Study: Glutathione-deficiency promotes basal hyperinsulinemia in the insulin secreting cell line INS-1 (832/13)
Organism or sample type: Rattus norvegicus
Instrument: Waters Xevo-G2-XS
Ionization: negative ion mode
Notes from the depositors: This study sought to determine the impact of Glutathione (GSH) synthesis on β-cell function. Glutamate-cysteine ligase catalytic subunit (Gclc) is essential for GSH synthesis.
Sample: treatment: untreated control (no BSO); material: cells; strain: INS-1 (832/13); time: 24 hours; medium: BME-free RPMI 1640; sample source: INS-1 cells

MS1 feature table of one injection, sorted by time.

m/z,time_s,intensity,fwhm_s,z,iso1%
870.608,106,6.0e3,2,-,-
265.146,106,7.8e3,8,-,-
760.490,106,6.4e3,3,-,-
855.589,107,9.1e3,3,-,-
156.102,107,6.2e3,18,-,-
851.565,107,1.0e4,20,-,-
928.610,107,7.2e3,10,-,-
303.105,107,5.9e3,28,-,-
902.593,108,1.4e4,8,1,53
217.109,108,8.0e3,9,-,-
839.564,108,6.0e3,24,-,-
825.553,108,5.9e3,15,-,-
930.620,108,5.6e3,11,-,-
906.621,109,8.9e3,13,1,57
121.029,109,7.3e4,21,-,-
904.605,109,7.9e3,11,1,48
786.518,110,5.7e3,7,1,57
772.573,110,5.6e3,7,-,-
786.510,111,5.7e3,14,1,57
159.101,112,7.2e3,12,-,-
815.562,112,6.9e3,20,-,-
832.597,112,7.0e3,17,-,-
760.497,113,9.8e3,11,1,50
754.537,113,5.3e3,12,-,-
736.499,114,1.3e4,18,-,-
212.339,114,9.4e3,84,-,-
167.107,115,6.7e3,5,-,-
737.500,115,5.8e3,15,-,-
211.097,115,1.4e4,5,-,-
555.272,116,7.4e4,12,-,-
557.285,116,1.4e4,19,1,30
265.146,116,7.2e3,3,-,-
243.179,116,5.4e3,11,-,-
256.958,116,1.2e4,3,-,-
556.276,117,1.9e4,14,-,-
532.275,118,9.1e3,22,-,-
254.908,118,5.7e3,3,-,-
533.286,118,1.8e4,22,-,-
265.149,118,7.5e3,4,-,-
232.925,119,2.7e4,8,-,-
